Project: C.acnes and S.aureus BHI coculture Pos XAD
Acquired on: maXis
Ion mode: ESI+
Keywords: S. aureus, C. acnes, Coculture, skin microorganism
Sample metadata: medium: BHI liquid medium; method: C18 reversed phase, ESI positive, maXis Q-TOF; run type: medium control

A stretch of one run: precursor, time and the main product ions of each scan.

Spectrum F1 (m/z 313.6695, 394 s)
{"peakList": [[116.0682, 14], [178.0583, 7], [206.0556, 26], [213.0653, 5], [273.1335, 100], [274.1371, 12], [301.1270, 14]]}

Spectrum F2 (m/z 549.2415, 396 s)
{"peakList": [[133.0823, 7], [136.0734, 8], [155.0796, 24], [177.1149, 6], [183.1484, 32], [209.0957, 6], [213.0864, 29], [216.0944, 6], [229.1519, 43], [230.1124, 100], [231.1126, 19], [234.1109, 13], [240.1012, 8], [240.1676, 15], [241.0770, 9], [244.0916, 12], [245.1226, 11], [252.1319, 25], [253.1404, 6], [337.2211, 62], [338.2260, 12], [359.1574, 33], [360.1593, 11], [365.2186, 23], [366.2226, 6], [369.1411, 14], [399.2041, 6], [501.1963, 6]]}

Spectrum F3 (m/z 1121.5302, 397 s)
{"peakList": [[155.0804, 2], [222.1210, 2], [227.1021, 3], [229.1548, 2], [230.1139, 3], [244.1294, 2], [245.1117, 5], [279.1320, 2], [337.2206, 2], [342.1813, 2], [344.1865, 4], [360.1882, 2], [365.2146, 6], [366.2174, 3], [383.2302, 3], [583.3181, 4], [584.3312, 2], [594.3265, 8], [595.3251, 5], [638.3533, 2], [827.4427, 2], [926.4918, 3], [1007.4832, 2], [1104.4968, 9], [1105.5068, 6], [1106.4995, 2], [1119.4756, 4], [1121.5292, 100]]}

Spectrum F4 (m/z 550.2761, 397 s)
{"peakList": [[133.0598, 7], [133.0851, 5], [136.0746, 4], [155.0795, 30], [183.1478, 29], [211.1433, 4], [213.0862, 27], [224.1400, 5], [229.1531, 25], [230.1128, 100], [231.1165, 18], [240.1704, 11], [241.0795, 9], [244.0917, 6], [245.1288, 5], [252.1337, 18], [268.1674, 5], [337.2222, 45], [338.2264, 10], [359.1583, 36], [360.1639, 8], [365.2206, 22], [366.2226, 5], [506.2322, 8]]}

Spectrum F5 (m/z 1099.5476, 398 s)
{"peakList": [[183.1486, 7], [229.1540, 5], [230.1121, 22], [252.1340, 6], [337.2219, 41], [338.2240, 9], [359.1593, 9], [365.2187, 72], [366.2203, 18], [440.2496, 8], [506.2307, 9], [594.3233, 100], [595.3286, 34], [596.3340, 6], [660.3046, 5], [870.4350, 6], [871.4485, 5]]}

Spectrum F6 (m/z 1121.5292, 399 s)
{"peakList": [[215.1407, 4], [227.0976, 2], [229.1505, 2], [230.1106, 3], [244.1272, 3], [245.1096, 5], [246.1126, 3], [337.2203, 5], [344.1797, 9], [345.1864, 2], [365.2179, 8], [383.2303, 2], [583.3215, 5], [584.3163, 3], [594.3217, 9], [595.3279, 7], [596.3217, 2], [781.4571, 4], [827.4188, 3], [876.4750, 2], [923.4067, 2], [926.4951, 3], [1008.4702, 2], [1104.5105, 9], [1105.4951, 4], [1106.5198, 2], [1119.4572, 4], [1121.5302, 100]]}

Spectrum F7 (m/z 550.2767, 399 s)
{"peakList": [[132.1023, 5], [133.0829, 6], [155.0783, 21], [183.1474, 31], [195.0750, 5], [213.0864, 24], [217.1314, 10], [229.1550, 46], [230.1118, 100], [230.1550, 9], [231.1122, 9], [234.1107, 7], [240.0968, 5], [240.1683, 14], [241.0808, 16], [244.0902, 11], [244.1279, 7], [245.1167, 5], [252.1291, 16], [258.1089, 5], [337.2223, 48], [338.2231, 10], [355.1279, 5], [359.1587, 21], [360.1643, 7], [365.2131, 21], [369.1412, 9], [506.2260, 14]]}

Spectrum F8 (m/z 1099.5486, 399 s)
{"peakList": [[183.1499, 5], [215.1387, 5], [227.1013, 5], [229.1510, 5], [230.1116, 21], [231.1192, 5], [245.1135, 8], [252.1339, 7], [337.2227, 29], [338.2242, 6], [359.1583, 14], [365.2169, 71], [366.2241, 12], [440.2478, 8], [501.2005, 5], [506.2272, 8], [594.3241, 100], [595.3261, 30], [596.3314, 8], [612.2258, 4], [660.3005, 4]]}

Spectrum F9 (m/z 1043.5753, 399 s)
{"peakList": [[213.1209, 10], [215.1381, 7], [230.1177, 10], [244.1293, 6], [245.1123, 100], [246.1130, 11], [274.0922, 18], [292.1018, 7], [324.1617, 5], [341.1801, 6], [342.1819, 5], [344.1756, 17], [361.1990, 5], [373.1684, 7], [440.2463, 6], [534.2895, 8], [583.3226, 23], [584.3354, 14], [585.3204, 5], [635.3344, 11], [827.4263, 23], [828.4291, 13], [829.4205, 7], [864.4371, 8], [865.4481, 8], [926.4884, 9], [927.4738, 6], [1039.4878, 5]]}

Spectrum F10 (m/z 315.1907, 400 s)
{"peakList": [[116.0689, 14], [132.0788, 7], [142.0717, 5], [144.1051, 5], [145.0824, 6], [154.1568, 49], [155.1591, 6], [156.0747, 5], [156.1009, 9], [157.0882, 6], [175.1174, 6], [178.0607, 14], [179.0610, 6], [181.1698, 5], [188.0465, 5], [197.1256, 6], [200.1627, 100], [201.1663, 19], [206.0532, 40], [207.0597, 15], [213.0661, 10], [222.1309, 6], [243.1146, 5], [255.1187, 5], [273.1336, 38], [274.1361, 11], [275.0093, 5], [313.2026, 5]]}

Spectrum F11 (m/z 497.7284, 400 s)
{"peakList": [[116.0682, 100], [117.0732, 13], [120.0783, 30], [133.0593, 12], [136.0734, 55], [152.0689, 18], [154.1174, 31], [185.0540, 18], [227.1105, 12], [229.1527, 15], [230.1537, 12], [231.0618, 11], [233.1267, 47], [233.1601, 16], [234.1320, 15], [244.0918, 38], [248.0867, 30], [261.1237, 15], [279.1306, 23], [293.2100, 19], [314.1099, 10], [317.1801, 10], [328.1279, 10], [342.0942, 12], [359.1221, 37], [391.1579, 12], [460.1718, 12], [478.1995, 16]]}

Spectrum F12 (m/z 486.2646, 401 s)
{"peakList": [[127.0869, 8], [136.0761, 11], [141.0959, 7], [154.1217, 62], [155.0795, 14], [155.1218, 8], [170.0605, 7], [182.1147, 45], [183.1246, 11], [183.1458, 21], [211.1392, 8], [217.1326, 26], [227.0859, 8], [229.1516, 100], [230.1596, 15], [245.1264, 39], [247.1230, 7], [286.1773, 13], [287.1453, 8], [302.1498, 11], [317.1841, 37], [318.1893, 9], [345.1806, 30], [346.1833, 19], [371.1997, 11], [383.2311, 12], [399.1984, 12], [444.3434, 9]]}

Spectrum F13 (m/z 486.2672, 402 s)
{"peakList": [[120.0802, 10], [127.0858, 10], [130.0602, 7], [154.1197, 67], [155.0815, 15], [155.1224, 11], [160.0725, 10], [182.1163, 46], [183.1187, 7], [183.1453, 11], [217.1337, 20], [218.1330, 8], [227.0719, 8], [228.0831, 7], [229.1538, 100], [244.1276, 11], [245.1273, 36], [252.1232, 8], [255.2076, 7], [263.1319, 7], [286.1746, 17], [287.1731, 7], [317.1889, 22], [345.1794, 28], [383.2279, 8], [399.2081, 13], [442.2248, 10], [444.3497, 15]]}

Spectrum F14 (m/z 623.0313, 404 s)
{"peakList": [[133.0849, 5], [183.1478, 4], [204.9744, 4], [229.1549, 9], [230.1124, 6], [248.9825, 4], [287.9462, 5], [289.9428, 9], [292.9199, 4], [331.9533, 8], [333.9436, 5], [351.9599, 10], [371.9712, 4], [393.9698, 25], [411.9832, 4], [413.9756, 10], [415.9737, 13], [455.9868, 18], [457.9833, 7], [475.9969, 21], [477.9905, 45], [478.9863, 5], [540.0073, 100], [541.0079, 13], [558.0188, 31], [559.0227, 8], [623.0313, 96]]}

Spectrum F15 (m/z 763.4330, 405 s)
{"peakList": [[116.0667, 12], [183.1491, 11], [195.1110, 13], [197.1291, 15], [199.1099, 15], [227.1020, 35], [229.1094, 12], [229.1533, 57], [230.1130, 19], [244.1299, 22], [245.1240, 19], [296.1950, 18], [302.1853, 34], [308.1956, 12], [326.2083, 40], [330.1750, 37], [342.1806, 30], [344.1804, 100], [345.1867, 23], [346.1873, 15], [395.2651, 12], [455.2657, 21], [456.2532, 11], [511.2542, 12], [555.3311, 16], [583.3309, 47], [584.3282, 22], [638.3568, 21]]}

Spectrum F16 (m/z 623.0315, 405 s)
{"peakList": [[125.9903, 4], [183.1495, 5], [229.1529, 5], [269.9341, 5], [287.9447, 4], [289.9401, 9], [290.9241, 6], [291.9387, 5], [331.9548, 12], [333.9480, 7], [351.9560, 12], [353.9539, 4], [393.9699, 19], [395.9625, 4], [413.9783, 13], [415.9753, 13], [455.9878, 15], [457.9859, 5], [475.9910, 25], [477.9895, 37], [478.9893, 4], [493.9984, 4], [540.0054, 100], [541.0109, 12], [558.0185, 33], [559.0190, 6], [623.0344, 86]]}

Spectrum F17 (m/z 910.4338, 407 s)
{"peakList": [[130.0701, 2], [133.0822, 2], [155.0782, 2], [183.1516, 3], [188.1162, 2], [213.0872, 2], [215.1414, 3], [227.1012, 2], [229.1544, 8], [230.1134, 5], [244.1257, 8], [245.1112, 4], [286.1772, 2], [302.1513, 2], [316.1690, 2], [331.1565, 2], [344.1745, 3], [360.1869, 2], [383.2225, 5], [405.2027, 2], [428.2143, 4], [429.2178, 2], [583.3152, 3], [649.3229, 5], [797.3502, 10], [798.3672, 7], [799.3503, 3], [910.4331, 100]]}

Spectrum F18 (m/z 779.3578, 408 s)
{"peakList": [[120.0789, 3], [133.0828, 2], [177.1101, 3], [183.1519, 3], [197.1242, 3], [227.0963, 2], [229.1285, 2], [229.1556, 6], [230.1105, 3], [244.1277, 6], [245.1121, 5], [329.1883, 2], [344.1784, 5], [345.1904, 2], [366.1612, 3], [373.1863, 2], [408.1843, 2], [512.2278, 2], [534.2172, 2], [551.2570, 3], [610.2855, 7], [611.2885, 2], [634.2766, 2], [662.2856, 3], [680.2916, 35], [681.2995, 12], [682.3000, 3], [779.3588, 100]]}

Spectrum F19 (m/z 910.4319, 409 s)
{"peakList": [[116.0741, 1], [169.1339, 1], [215.1390, 1], [229.1527, 2], [230.1109, 2], [244.1273, 3], [245.1214, 1], [286.1882, 1], [340.1670, 1], [344.1791, 1], [359.1671, 1], [360.1569, 1], [383.2177, 2], [384.2250, 1], [405.2100, 2], [406.2106, 1], [428.2185, 1], [527.2790, 1], [583.3306, 1], [638.3478, 1], [649.3365, 2], [650.3465, 1], [700.2824, 1], [779.3542, 1], [797.3487, 9], [798.3467, 4], [799.3465, 2], [910.4318, 100]]}

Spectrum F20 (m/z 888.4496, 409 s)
{"peakList": [[155.0811, 7], [229.1547, 59], [230.1569, 8], [286.1750, 23], [337.2248, 7], [344.1801, 4], [359.1585, 25], [360.1624, 6], [365.2167, 4], [383.2281, 100], [384.2312, 17], [506.2291, 5]]}

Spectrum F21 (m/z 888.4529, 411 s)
{"peakList": [[155.0832, 5], [229.1523, 61], [230.1539, 8], [286.1747, 26], [337.2182, 6], [344.1827, 5], [359.1578, 26], [360.1686, 6], [365.2164, 5], [383.2278, 100], [384.2289, 18], [385.2319, 5], [506.2308, 5]]}

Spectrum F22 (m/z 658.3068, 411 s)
{"peakList": [[120.0776, 6], [133.0855, 9], [177.1121, 7], [183.1531, 5], [187.1066, 4], [191.1268, 5], [211.1413, 7], [215.1400, 6], [217.1333, 5], [227.0989, 5], [229.1490, 7], [230.1094, 5], [244.1318, 5], [245.1136, 100], [246.1170, 19], [247.1152, 6], [267.1353, 30], [268.1332, 8], [279.1357, 4], [303.1804, 11], [331.1748, 7], [377.2153, 4]]}

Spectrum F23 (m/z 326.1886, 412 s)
{"peakList": [[116.0682, 8], [130.0477, 12], [137.0697, 5], [147.0754, 21], [151.1199, 9], [167.1168, 7], [169.1347, 18], [178.0716, 10], [179.1162, 100], [180.1187, 16], [184.1335, 12], [197.1252, 9], [207.1123, 47], [225.1242, 4], [227.1026, 27], [244.1280, 60], [245.1290, 5], [278.1802, 4], [324.1897, 91]]}

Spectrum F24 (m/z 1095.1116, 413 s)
{"peakList": [[213.1212, 6], [229.1530, 14], [230.1083, 13], [244.1291, 14], [245.1122, 100], [246.1178, 16], [250.1210, 8], [302.1804, 10], [330.1862, 16], [342.1862, 6], [344.1782, 22], [355.1626, 10], [373.1749, 21], [440.2389, 6], [472.2892, 10], [583.3214, 60], [584.3372, 18], [625.3154, 6], [638.3489, 6], [673.3481, 38], [674.3546, 23], [705.3297, 6], [741.2769, 6], [827.4316, 63], [828.4373, 23], [829.4386, 11], [926.4910, 8], [927.5100, 9]]}

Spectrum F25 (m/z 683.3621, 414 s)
{"peakList": [[213.0853, 12], [230.1124, 100], [231.1169, 13], [353.2309, 4], [355.1860, 15]]}

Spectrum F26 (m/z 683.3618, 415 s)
{"peakList": [[133.0601, 5], [213.0863, 10], [230.1128, 100], [231.1158, 9], [244.1299, 4], [355.1855, 13]]}

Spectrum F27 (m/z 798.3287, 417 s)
{"peakList": [[133.0821, 7], [146.0921, 4], [169.1341, 4], [183.1517, 6], [211.1383, 8], [212.0996, 6], [215.1381, 5], [227.1032, 5], [229.1534, 12], [230.1116, 7], [244.1281, 9], [245.1153, 4], [246.1331, 4], [273.1359, 4], [284.1245, 4], [355.2658, 4], [372.1507, 14], [388.2012, 4], [456.2302, 4], [459.1846, 62], [460.1897, 13], [524.2491, 5], [574.2200, 16], [575.2214, 7], [583.3204, 6], [711.2916, 8], [780.3226, 9], [798.3299, 100]]}

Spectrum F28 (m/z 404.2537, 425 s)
{"peakList": [[104.9940, 4], [119.0837, 6], [132.0994, 4], [134.0923, 12], [135.0969, 6], [146.0925, 11], [158.0887, 4], [188.1390, 4], [202.1566, 100], [203.1582, 15], [245.1633, 12], [259.1799, 19], [287.1794, 5], [291.1684, 71], [292.1730, 7], [404.2555, 5]]}

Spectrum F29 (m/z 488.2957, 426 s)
{"peakList": [[130.0656, 5], [143.0787, 5], [166.0879, 4], [169.0748, 5], [170.0618, 7], [173.0941, 9], [177.0607, 4], [188.0728, 5], [188.1410, 6], [199.0820, 5], [200.0875, 5], [213.0539, 8], [227.0814, 5], [229.1548, 4], [230.0854, 5], [231.1018, 5], [233.1310, 5], [271.0852, 5], [280.0764, 5], [280.1524, 5], [281.2679, 4], [296.0997, 4], [297.0866, 6], [444.3453, 11], [445.3568, 4], [485.2077, 6], [486.2836, 5], [488.2983, 100]]}

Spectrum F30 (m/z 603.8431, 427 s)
{"peakList": [[120.0791, 14], [136.0766, 12], [154.1211, 28], [182.1141, 17], [195.1094, 9], [199.1067, 33], [209.0901, 9], [227.1007, 70], [228.1058, 10], [229.1167, 21], [230.1115, 26], [245.1262, 11], [247.1289, 19], [253.1926, 13], [281.1850, 22], [314.1853, 16], [326.1674, 8], [342.1793, 45], [343.1861, 12], [344.1797, 100], [345.1871, 20], [427.2656, 11], [455.2642, 48], [456.2656, 16], [472.2900, 19], [555.3262, 10], [583.3207, 53], [584.3202, 15]]}

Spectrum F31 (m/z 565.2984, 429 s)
{"peakList": [[133.0597, 5], [193.0963, 69], [194.0985, 10], [197.1289, 5], [198.1246, 6], [213.0864, 11], [221.0914, 27], [222.0929, 6], [226.1173, 37], [227.1208, 4], [230.1127, 100], [231.1143, 10], [243.1376, 4], [318.1482, 5], [339.2036, 10], [446.2068, 11], [447.2129, 5], [468.2432, 26], [469.2515, 7], [559.2804, 10]]}

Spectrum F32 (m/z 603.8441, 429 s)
{"peakList": [[136.0742, 27], [154.1219, 17], [155.0776, 10], [182.1141, 9], [199.1068, 14], [213.0869, 15], [217.1319, 15], [227.1023, 28], [229.1158, 13], [229.1532, 9], [230.1127, 100], [231.1142, 11], [245.1237, 9], [252.1301, 14], [253.1943, 11], [281.1833, 10], [314.1779, 10], [337.2220, 31], [342.1815, 24], [343.1796, 9], [344.1798, 56], [365.2198, 22], [399.2016, 9], [455.2640, 16], [456.2678, 10], [472.2455, 9], [583.3287, 19], [584.3229, 9]]}

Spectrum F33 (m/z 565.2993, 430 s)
{"peakList": [[133.0597, 6], [193.0962, 78], [194.1011, 16], [198.1215, 8], [213.0858, 15], [221.0909, 39], [222.0947, 6], [226.1184, 48], [227.1234, 4], [230.1129, 100], [231.1144, 11], [242.1516, 4], [243.1315, 7], [318.1442, 8], [335.1649, 4], [339.2009, 17], [446.2034, 23], [447.2057, 5], [468.2444, 24], [469.2528, 6], [559.2841, 7]]}

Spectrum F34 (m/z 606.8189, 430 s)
{"peakList": [[133.0839, 5], [136.0724, 33], [155.0809, 7], [183.1493, 11], [197.1284, 5], [199.1056, 8], [213.0858, 9], [215.1375, 5], [217.1358, 16], [227.1014, 11], [229.1579, 7], [230.1118, 100], [231.1183, 10], [245.1257, 9], [252.1351, 12], [281.1855, 5], [336.1947, 6], [337.2238, 29], [338.2271, 11], [342.1812, 5], [344.1840, 15], [365.2149, 23], [399.2052, 5], [472.2408, 5], [584.3263, 5], [594.3167, 5]]}

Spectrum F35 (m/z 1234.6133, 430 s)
{"peakList": [[191.0801, 4], [227.1032, 4], [230.1171, 8], [245.1182, 8], [344.1750, 4], [345.1786, 5], [350.1681, 4], [363.1424, 4], [365.2201, 5], [440.2582, 5], [453.2686, 5], [455.2559, 5], [569.1875, 4], [576.1790, 4], [583.3416, 5], [594.3397, 4], [595.3262, 10], [608.2758, 5], [626.3174, 5], [628.3556, 4], [742.6158, 4], [827.4354, 6], [852.4387, 5], [852.5001, 5], [973.3699, 4], [1217.5966, 7], [1221.6270, 4], [1234.6162, 100]]}

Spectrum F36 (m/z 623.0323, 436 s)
{"peakList": [[229.1516, 6], [274.9333, 4], [289.9415, 5], [290.9260, 7], [291.9398, 5], [331.9532, 11], [333.9495, 5], [351.9634, 8], [393.9714, 19], [413.9762, 15], [415.9685, 16], [455.9879, 18], [457.9810, 6], [475.9934, 17], [477.9883, 33], [478.9902, 5], [540.0043, 100], [541.0085, 11], [558.0173, 28], [623.0309, 84]]}

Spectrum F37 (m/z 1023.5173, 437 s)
{"peakList": [[229.1547, 3], [230.1138, 2], [230.1600, 1], [244.1310, 2], [245.1113, 10], [246.1174, 2], [274.0867, 2], [320.1515, 1], [326.2007, 2], [344.1789, 2], [360.1884, 2], [376.1833, 2], [383.2269, 5], [384.2337, 2], [405.2092, 2], [440.2309, 1], [453.2396, 2], [455.2609, 2], [493.2660, 2], [576.3073, 2], [583.3187, 4], [584.3142, 2], [812.3840, 2], [827.4272, 4], [828.4288, 2], [910.4470, 5], [911.4277, 3], [1023.5156, 100]]}

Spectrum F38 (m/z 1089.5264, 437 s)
{"peakList": [[133.0606, 6], [215.1298, 6], [229.1551, 8], [230.1087, 7], [233.1254, 12], [244.1279, 7], [245.1131, 13], [261.1224, 53], [262.1246, 8], [343.1581, 7], [344.1848, 7], [360.1895, 8], [374.2042, 9], [376.1830, 100], [377.1870, 19], [440.2491, 5], [454.1354, 6], [454.1945, 59], [489.2779, 12], [573.2619, 9], [583.3284, 9], [601.2569, 60], [602.2641, 19], [603.2679, 6], [638.3470, 7], [714.3416, 26], [715.3340, 12], [827.4368, 12]]}

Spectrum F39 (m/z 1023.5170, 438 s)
{"peakList": [[229.1514, 5], [230.1078, 2], [245.1110, 11], [286.1675, 2], [342.1814, 1], [344.1843, 3], [355.1661, 1], [383.2334, 1], [392.6571, 2], [403.1937, 2], [440.2503, 2], [455.2648, 2], [493.2492, 2], [498.2274, 2], [552.2363, 2], [583.3196, 3], [584.3325, 3], [594.3035, 1], [638.2751, 1], [638.3519, 1], [649.3332, 2], [772.3954, 1], [812.3940, 2], [827.4202, 3], [828.4404, 3], [910.4249, 4], [911.4382, 7], [1023.5094, 100]]}

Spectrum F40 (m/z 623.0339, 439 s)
{"peakList": [[229.1513, 6], [247.9339, 4], [289.9403, 8], [331.9489, 15], [333.9496, 6], [351.9574, 9], [393.9697, 22], [413.9706, 12], [415.9717, 13], [455.9848, 15], [457.9832, 7], [475.9910, 20], [477.9873, 39], [478.9947, 4], [540.0051, 96], [541.0100, 11], [558.0145, 37], [559.0097, 5], [621.4201, 5], [623.0295, 100]]}

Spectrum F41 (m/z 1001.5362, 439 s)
{"peakList": [[136.0756, 9], [155.0827, 9], [217.1320, 8], [229.1528, 55], [230.1570, 5], [244.1289, 5], [245.1265, 18], [252.1327, 4], [286.1773, 18], [337.2213, 6], [383.2271, 100], [384.2307, 25], [385.2279, 6], [399.1971, 9], [472.2426, 20], [627.3484, 24], [628.3558, 5]]}

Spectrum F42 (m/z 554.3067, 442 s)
{"peakList": [[120.0799, 12], [121.0821, 5], [154.1204, 18], [167.1184, 4], [182.1159, 14], [195.1105, 6], [217.1317, 6], [245.1121, 100], [246.1166, 10], [247.1210, 5], [253.1884, 8], [281.1840, 13], [282.1866, 4], [314.1832, 8], [342.1789, 28], [343.1823, 8], [355.1574, 5], [358.2159, 5], [427.2704, 9], [428.2726, 4], [455.2632, 20], [456.2689, 5], [472.2862, 6]]}

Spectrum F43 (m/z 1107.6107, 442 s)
{"peakList": [[154.1213, 15], [211.1432, 7], [230.1133, 8], [245.1146, 19], [281.1840, 26], [282.1863, 7], [314.1878, 8], [342.1815, 25], [344.1860, 8], [355.1604, 15], [373.1703, 15], [376.1795, 13], [455.2682, 30], [472.2954, 17], [555.3315, 11], [583.3243, 100], [584.3245, 46], [585.3274, 12], [622.3594, 15], [735.4476, 17], [736.4497, 7], [827.4333, 97], [828.4357, 41], [829.4312, 8], [863.4937, 34], [864.5172, 27], [865.5049, 15], [1107.5978, 18]]}

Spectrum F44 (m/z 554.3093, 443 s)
{"peakList": [[120.0788, 10], [154.1221, 12], [181.0974, 6], [182.1158, 18], [195.1108, 7], [209.0908, 6], [217.1338, 8], [229.1536, 4], [245.1138, 100], [246.1134, 17], [253.1913, 5], [263.1376, 5], [281.1855, 16], [282.1914, 4], [314.1879, 8], [342.1803, 38], [343.1814, 5], [355.1614, 6], [358.2087, 5], [360.2002, 4], [427.2733, 11], [455.2688, 28], [456.2664, 4], [472.2924, 11]]}

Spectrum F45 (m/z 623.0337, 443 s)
{"peakList": [[116.0692, 4], [227.0962, 4], [229.1531, 8], [289.9430, 7], [290.9242, 6], [291.9354, 4], [292.9213, 6], [329.9594, 4], [331.9563, 8], [333.9464, 6], [349.9671, 4], [351.9594, 8], [353.9571, 4], [373.9648, 5], [393.9693, 20], [413.9751, 19], [415.9721, 15], [455.9876, 26], [457.9767, 5], [475.9957, 29], [477.9898, 34], [478.9911, 5], [540.0065, 96], [541.0056, 11], [558.0191, 33], [559.0242, 5], [621.4207, 16], [623.0309, 100]]}

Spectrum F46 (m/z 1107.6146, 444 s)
{"peakList": [[154.1206, 12], [211.1402, 8], [230.1134, 16], [233.1709, 7], [245.1098, 13], [261.1259, 7], [281.1806, 22], [314.1899, 8], [342.1767, 24], [344.1805, 7], [373.1770, 17], [455.2635, 42], [456.2715, 11], [472.2968, 8], [486.2578, 8], [555.3210, 8], [583.3265, 100], [584.3275, 41], [585.3323, 9], [622.3585, 16], [623.3718, 9], [735.4512, 13], [827.4456, 73], [828.4318, 43], [829.4454, 9], [863.5074, 39], [864.5165, 11], [1107.6061, 11]]}

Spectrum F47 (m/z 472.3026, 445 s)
{"peakList": [[103.0539, 6], [117.0535, 5], [120.0834, 5], [121.0882, 6], [126.1207, 6], [147.0671, 5], [153.0948, 8], [170.0555, 9], [171.0595, 6], [183.1849, 4], [184.0731, 5], [185.0827, 7], [195.0451, 8], [209.1096, 4], [210.0956, 8], [216.1288, 5], [229.1102, 5], [229.1531, 15], [239.1301, 5], [261.0840, 8], [299.2538, 5], [300.1217, 5], [308.1043, 5], [310.1556, 4], [326.1960, 4], [375.1504, 5], [470.2726, 7], [472.3033, 100]]}

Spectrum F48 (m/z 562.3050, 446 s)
{"peakList": [[170.1212, 19], [199.1060, 69], [217.1320, 42], [227.1030, 80], [228.1014, 36], [229.1125, 24], [229.1526, 48], [245.1229, 62], [246.1337, 15], [295.1669, 100], [296.1691, 13], [314.1898, 15], [342.1823, 26], [344.1783, 78], [345.1807, 14], [358.2162, 39], [359.2166, 13], [375.2410, 12], [392.2235, 26], [427.2701, 16], [454.2359, 12], [455.2680, 46], [456.2708, 15], [472.2903, 20], [486.2724, 48], [487.2662, 20], [511.2972, 13], [539.2813, 20]]}

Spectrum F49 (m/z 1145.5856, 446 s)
{"peakList": [[130.0626, 2], [186.0835, 2], [227.1047, 2], [229.1596, 3], [230.1123, 2], [244.1270, 2], [245.1124, 3], [283.1876, 2], [320.1584, 2], [344.1789, 5], [360.1857, 3], [376.1893, 2], [383.2325, 2], [440.2404, 2], [472.2354, 2], [472.3018, 2], [539.2697, 2], [557.2578, 2], [579.2751, 2], [583.3237, 4], [601.2611, 3], [652.3702, 4], [787.4375, 3], [828.4242, 2], [879.3309, 2], [926.4966, 3], [1046.5256, 2], [1145.5844, 100]]}

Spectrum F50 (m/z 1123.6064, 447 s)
{"peakList": [[227.0976, 9], [229.1176, 13], [295.1633, 50], [296.1652, 13], [314.1862, 13], [342.1792, 7], [344.1812, 60], [345.1844, 14], [392.2151, 47], [393.2204, 13], [454.2316, 11], [455.2650, 13], [472.2390, 36], [473.2453, 11], [511.2893, 33], [512.2958, 11], [539.2872, 100], [540.2850, 23], [541.2896, 6], [583.3232, 60], [584.3260, 21], [585.3256, 11], [624.3748, 8], [652.3690, 77], [653.3714, 34], [654.3744, 8], [780.4270, 28], [781.4337, 15]]}

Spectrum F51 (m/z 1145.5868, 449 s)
{"peakList": [[129.0996, 2], [213.1228, 2], [227.0993, 2], [229.1525, 5], [230.1106, 4], [231.1196, 2], [245.1118, 4], [344.1761, 4], [392.2037, 3], [430.0751, 2], [455.2706, 4], [457.2844, 2], [462.2422, 2], [472.2451, 2], [560.2599, 2], [579.2822, 2], [580.2835, 2], [583.3251, 5], [652.3820, 3], [656.3334, 2], [710.3174, 2], [727.2695, 2], [747.3007, 2], [773.4077, 2], [828.4137, 2], [853.4546, 2], [1085.6124, 2], [1145.5908, 100]]}
